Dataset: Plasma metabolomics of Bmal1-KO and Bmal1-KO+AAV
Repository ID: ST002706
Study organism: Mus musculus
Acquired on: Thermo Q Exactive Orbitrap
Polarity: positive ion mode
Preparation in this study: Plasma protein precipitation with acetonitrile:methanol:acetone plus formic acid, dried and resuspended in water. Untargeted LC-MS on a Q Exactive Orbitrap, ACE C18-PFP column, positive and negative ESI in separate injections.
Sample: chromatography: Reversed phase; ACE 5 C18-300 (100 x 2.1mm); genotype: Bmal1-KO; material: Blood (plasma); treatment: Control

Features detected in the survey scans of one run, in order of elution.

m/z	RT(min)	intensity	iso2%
394.898	0.76	6.0e5	-
392.900	0.76	5.0e5	-
496.837	0.76	4.4e5	-
91.054	0.76	3.3e5	-
245.914	0.76	3.1e5	-
319.972	0.76	2.8e5	-
187.956	0.76	2.6e5	-
158.092	0.76	1.7e5	-
227.943	0.76	1.0e6	-
262.013	0.76	8.3e5	-
107.049	0.76	7.1e5	-
408.007	0.76	7.0e5	-
336.940	0.76	6.9e5	-
180.003	0.76	5.6e5	-
133.060	0.76	5.5e5	-
345.857	0.76	5.3e5	-
380.921	0.76	5.0e5	-
322.962	0.76	4.7e5	-
264.010	0.76	3.4e5	-
155.106	0.76	2.7e5	-
121.065	0.76	2.4e5	-
271.039	0.76	2.3e5	-
104.992	0.76	1.9e5	-
436.881	0.76	1.9e5	-
347.854	0.76	1.8e5	-
328.065	0.76	6.3e5	-
264.972	0.76	4.4e5	-
83.061	0.76	3.6e5	-
501.030	0.76	3.4e5	-
111.117	0.76	2.8e5	-
117.091	0.76	2.7e5	-
250.995	0.76	2.2e5	-
143.031	0.76	1.9e5	-
123.117	0.76	1.8e5	-
134.044	0.77	5.5e5	-
108.011	0.77	3.6e5	-
386.122	0.77	3.6e5	-
168.005	0.77	2.9e5	-
129.091	0.77	2.8e5	-
73.065	0.77	2.7e5	-
153.091	0.77	2.3e5	-
220.181	0.77	2.2e5	-
165.012	0.77	2.1e5	-
167.021	0.77	1.1e6	-
87.044	0.77	9.5e5	-
101.071	0.77	8.5e5	-
221.152	0.77	3.5e5	-
184.072	0.77	3.4e5	-
89.060	0.77	2.7e5	-
113.060	0.77	2.7e5	-
115.112	0.77	2.3e5	-
84.081	0.77	8.4e5	-
101.060	0.77	5.7e5	-
168.065	0.77	4.7e5	-
221.063	0.77	4.5e5	-
99.081	0.77	4.1e5	-
139.111	0.77	3.9e5	-
106.086	0.77	3.8e5	-
225.121	0.77	2.9e5	-
125.096	0.77	2.8e5	-
111.044	0.77	2.5e5	-
137.132	0.77	2.3e5	-
81.070	0.77	2.2e5	-
135.116	0.77	1.1e5	-
125.060	0.77	1.1e5	-
103.039	0.77	9.5e5	-
115.039	0.77	8.6e5	-
180.086	0.77	8.5e5	-
247.058	0.77	8.3e5	-
289.090	0.77	6.2e5	-
288.073	0.77	4.8e5	-
372.101	0.77	4.2e5	-
271.081	0.77	3.7e5	-
113.023	0.77	3.3e5	-
73.029	0.77	2.7e5	-
153.127	0.77	2.7e5	-
159.137	0.77	2.3e5	-
157.122	0.77	2.3e5	-
171.089	0.77	2.2e5	-
202.750	0.77	2.2e5	-
101.023	0.77	2.0e5	-
133.049	0.77	1.9e5	-
81.034	0.78	9.6e5	-
91.039	0.78	8.0e5	-
123.044	0.78	6.1e5	-
117.055	0.78	5.7e5	-
119.034	0.78	4.9e5	-
115.075	0.78	4.3e5	-
143.106	0.78	3.9e5	-
86.060	0.78	2.4e5	-
111.080	0.78	2.1e5	-
373.098	0.78	2.0e5	-
186.076	0.78	4.2e5	-
157.169	0.78	3.5e5	-
349.120	0.78	2.4e5	-
155.010	0.78	2.1e5	-
413.083	0.78	3.1e5	-
443.071	0.78	2.5e5	-
154.047	0.79	1.0e6	-
173.128	0.79	8.7e5	-
308.954	0.79	2.9e5	-
170.970	0.79	2.3e5	-
186.053	0.79	1.6e5	-
441.073	0.79	8.1e5	-
248.999	0.79	7.9e5	-
429.058	0.79	3.6e5	-
406.077	0.79	3.3e5	-
322.930	0.79	3.1e5	-
274.088	0.79	2.9e5	-
250.995	0.79	2.7e5	-
228.052	0.79	2.6e5	-
366.912	0.79	2.5e5	-
364.914	0.79	2.4e5	-
409.110	0.79	2.0e5	-
124.897	0.79	2.0e5	-
221.988	0.79	2.0e5	-
176.030	0.79	1.5e5	-
175.058	0.80	9.1e5	-
229.049	0.80	8.2e5	-
278.981	0.80	5.8e5	-
394.899	0.80	5.5e5	-
306.957	0.80	5.1e5	-
322.962	0.80	4.4e5	-
180.003	0.80	3.1e5	-
142.947	0.80	1.6e5	-
380.890	0.80	1.4e5	-
200.859	0.80	8.9e5	-
336.940	0.80	8.7e5	-
468.140	0.80	7.8e5	-
274.791	0.80	7.5e5	-
216.833	0.80	7.2e5	-
330.752	0.80	7.1e5	-
259.113	0.80	5.5e5	-
392.901	0.80	5.2e5	-
228.812	0.80	4.8e5	-
501.029	0.80	3.2e5	-
484.114	0.80	2.5e5	-
396.895	0.80	2.1e5	-
392.705	0.80	1.9e5	-
430.694	0.80	1.8e5	-
467.143	0.80	1.6e5	-
379.928	0.80	1.6e5	-
522.599	0.80	1.5e5	-
270.796	0.80	1.1e6	-
172.852	0.80	7.1e5	-
181.058	0.80	5.9e5	-
499.032	0.80	4.7e5	-
406.682	0.80	3.9e5	-
396.008	0.80	3.8e5	-
510.815	0.80	3.7e5	-
496.838	0.80	3.4e5	-
386.713	0.80	3.4e5	-
346.726	0.80	3.2e5	-
512.813	0.80	2.8e5	-
210.967	0.80	2.7e5	-
232.806	0.80	2.5e5	-
276.787	0.80	2.3e5	-
100.917	0.80	2.1e5	-
508.818	0.80	2.1e5	-
233.062	0.80	1.9e5	-
218.830	0.80	1.6e5	-
490.121	0.80	1.6e5	-
438.879	0.80	1.4e5	-
616.945	0.80	1.4e5	-
498.835	0.80	1.4e5	-
170.021	0.80	1.3e5	-
156.877	0.81	9.4e5	-
170.854	0.81	8.4e5	-
258.816	0.81	7.8e5	-
170.042	0.81	6.7e5	-
288.768	0.81	6.5e5	-
494.841	0.81	6.0e5	-
388.710	0.81	5.5e5	-
286.770	0.81	4.9e5	-
390.708	0.81	4.7e5	-
192.024	0.81	4.6e5	-
332.749	0.81	4.6e5	-
328.754	0.81	4.0e5	-
314.777	0.81	4.0e5	-
404.684	0.81	3.9e5	-
227.063	0.81	3.8e5	-
492.844	0.81	3.6e5	-
372.736	0.81	3.3e5	-
448.666	0.81	3.1e5	-
316.776	0.81	2.8e5	-
158.875	0.81	2.5e5	-
436.882	0.81	2.4e5	-
142.900	0.81	2.4e5	-
312.782	0.81	2.4e5	-
462.644	0.81	2.1e5	-
348.723	0.81	2.1e5	-
370.739	0.81	1.8e5	-
338.937	0.81	1.7e5	-
450.662	0.81	1.7e5	-
165.925	0.81	1.7e5	-
142.977	0.81	1.7e5	-
186.943	0.81	1.6e5	-
344.728	0.81	1.6e5	-
200.103	0.81	1.6e5	-
345.988	0.81	1.5e5	-
